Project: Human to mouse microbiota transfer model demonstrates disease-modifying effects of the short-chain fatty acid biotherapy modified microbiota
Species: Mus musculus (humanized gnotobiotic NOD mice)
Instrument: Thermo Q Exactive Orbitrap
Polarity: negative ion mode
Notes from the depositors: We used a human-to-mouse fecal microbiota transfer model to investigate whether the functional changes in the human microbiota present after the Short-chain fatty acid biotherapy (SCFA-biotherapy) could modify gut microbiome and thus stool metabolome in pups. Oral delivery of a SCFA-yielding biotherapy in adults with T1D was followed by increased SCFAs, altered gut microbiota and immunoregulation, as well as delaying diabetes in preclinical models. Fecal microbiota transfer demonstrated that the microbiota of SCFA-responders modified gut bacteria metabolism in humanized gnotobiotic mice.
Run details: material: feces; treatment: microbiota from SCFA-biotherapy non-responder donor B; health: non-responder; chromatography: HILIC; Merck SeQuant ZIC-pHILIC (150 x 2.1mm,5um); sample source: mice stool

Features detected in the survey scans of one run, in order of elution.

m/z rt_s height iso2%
219.175 240 2.7e6 -
537.486 241 3.0e6 -
247.135 241 2.8e6 -
599.318 241 2.6e6 -
637.537 241 2.1e6 -
475.341 242 2.3e6 -
308.267 244 2.0e6 -
667.061 247 2.7e6 -
431.316 247 2.6e6 -
197.118 247 2.5e6 -
279.167 247 2.3e6 -
584.355 248 2.9e6 -
407.207 249 1.7e6 -
599.318 250 2.9e6 -
316.257 250 2.7e6 -
393.157 250 2.3e6 -
354.273 251 1.9e6 -
373.259 252 2.9e6 -
379.177 252 2.5e6 -
459.347 252 2.1e6 -
269.176 253 3.0e6 -
183.102 253 2.1e6 -
311.295 254 3.0e6 -
489.321 254 2.3e6 -
475.341 254 1.8e6 -
359.280 254 1.6e6 -
488.275 255 2.6e6 -
225.185 255 2.0e6 -
537.488 255 1.9e6 -
650.346 256 2.1e6 -
94.980 257 2.6e6 -
443.352 257 2.0e6 -
255.160 257 3.0e6 -
325.202 257 2.6e6 -
196.595 257 2.2e6 -
667.061 257 2.1e6 -
242.176 258 3.0e6 -
557.328 259 2.7e6 -
281.207 259 2.1e6 -
187.590 259 1.3e6 -
535.472 260 3.0e6 -
457.333 260 2.7e6 -
357.167 260 1.8e6 -
456.325 260 1.6e6 -
373.169 261 2.9e6 -
407.174 261 2.7e6 -
377.233 261 2.1e6 -
313.108 262 2.1e6 -
281.290 262 1.8e6 -
267.634 262 1.5e6 -
463.303 263 2.2e6 -
579.262 263 2.1e6 -
445.332 263 2.0e6 -
305.175 264 2.9e6 -
589.302 264 2.7e6 -
628.323 264 2.5e6 -
382.169 264 2.2e6 -
450.262 264 2.0e6 -
371.243 264 1.6e6 -
223.134 264 1.2e6 -
284.648 265 2.4e6 -
532.301 266 2.6e6 -
285.207 266 1.7e6 -
459.346 266 1.9e6 -
270.252 266 1.7e6 -
389.247 266 1.6e6 -
359.280 266 1.6e6 -
272.093 266 1.6e6 -
251.165 267 1.8e6 -
340.159 268 2.8e6 -
442.281 268 1.9e6 -
259.207 268 1.4e6 -
569.306 269 2.8e6 -
281.299 269 2.5e6 -
437.288 269 1.8e6 -
301.143 269 1.3e6 -
376.295 270 2.2e6 -
277.233 270 1.8e6 -
298.116 270 1.4e6 -
511.326 271 1.9e6 -
582.282 271 1.8e6 -
300.140 272 2.9e6 -
319.132 272 1.8e6 -
239.805 272 1.5e6 -
410.228 273 3.0e6 -
258.085 273 2.8e6 -
314.209 273 2.7e6 -
197.118 273 2.3e6 -
533.305 273 1.7e6 -
268.642 273 1.3e6 -
259.162 274 2.9e6 -
489.322 274 1.9e6 -
461.362 274 1.9e6 -
255.160 274 1.8e6 -
235.170 274 1.8e6 -
251.202 274 1.8e6 -
342.240 274 1.6e6 -
294.650 274 1.5e6 -
425.290 275 1.7e6 -
449.326 276 2.4e6 -
369.228 276 2.1e6 -
303.217 276 1.7e6 -
322.275 276 1.4e6 -
294.215 276 1.3e6 -
367.212 277 2.9e6 -
182.046 277 2.3e6 -
261.127 277 2.2e6 -
447.311 277 2.1e6 -
275.632 277 1.5e6 -
379.211 277 1.2e6 -
333.147 277 1.2e6 -
249.096 277 8.7e5 -
242.176 278 2.7e6 -
115.076 278 2.6e6 -
941.508 278 2.6e6 -
340.187 278 2.0e6 -
241.145 278 1.7e6 -
422.264 278 1.5e6 -
112.985 279 2.3e6 -
357.213 279 1.7e6 -
253.072 279 1.6e6 -
187.590 279 1.4e6 -
219.086 279 1.2e6 -
224.093 279 1.2e6 -
256.064 280 2.6e6 -
450.297 280 2.2e6 -
456.261 280 2.1e6 -
211.098 280 2.0e6 -
445.199 280 1.9e6 -
317.115 280 1.3e6 -
243.150 280 1.1e6 -
385.222 281 3.1e6 -
183.102 281 2.9e6 -
245.645 281 2.9e6 -
423.176 281 2.6e6 -
489.273 281 2.2e6 -
232.642 281 2.2e6 -
365.196 281 1.9e6 -
601.286 281 1.9e6 -
317.197 281 1.9e6 -
429.248 281 1.4e6 -
329.198 281 1.4e6 -
301.143 281 1.3e6 -
222.119 281 1.2e6 -
304.117 281 1.2e6 -
442.196 281 1.2e6 -
514.285 281 9.9e5 -
300.193 282 3.0e6 -
300.140 282 3.0e6 -
235.152 282 3.0e6 -
540.256 282 2.9e6 -
423.204 282 2.9e6 -
400.180 282 2.7e6 -
233.102 282 2.7e6 -
215.617 282 2.5e6 -
225.113 282 2.5e6 -
271.155 282 2.4e6 -
471.242 282 2.4e6 -
327.181 282 2.4e6 -
448.238 282 2.4e6 -
347.243 282 2.3e6 -
241.114 282 2.3e6 -
163.105 282 2.2e6 -
157.087 282 2.1e6 -
374.171 282 2.1e6 -
154.062 282 2.1e6 -
583.289 282 2.0e6 -
223.615 282 2.0e6 -
193.116 282 1.9e6 -
242.141 282 1.9e6 -
264.623 282 1.8e6 -
233.605 282 1.7e6 -
285.207 282 1.6e6 -
203.129 282 1.5e6 -
120.012 282 1.5e6 -
371.227 282 1.5e6 -
188.096 282 1.5e6 -
445.245 282 1.5e6 -
302.146 282 1.4e6 -
324.157 282 1.4e6 -
233.118 282 1.3e6 -
256.139 282 1.2e6 -
362.226 282 1.1e6 -
200.594 283 2.9e6 -
547.278 283 2.6e6 -
150.097 283 2.6e6 -
389.192 283 2.5e6 -
387.237 283 2.4e6 -
619.297 283 2.2e6 -
503.249 283 1.9e6 -
357.190 283 1.8e6 -
455.730 283 1.7e6 -
293.133 283 1.7e6 -
169.087 283 1.7e6 -
299.186 283 1.7e6 -
213.113 283 1.6e6 -
450.225 283 1.5e6 -
203.100 283 1.5e6 -
185.118 283 1.3e6 -
315.127 283 1.2e6 -
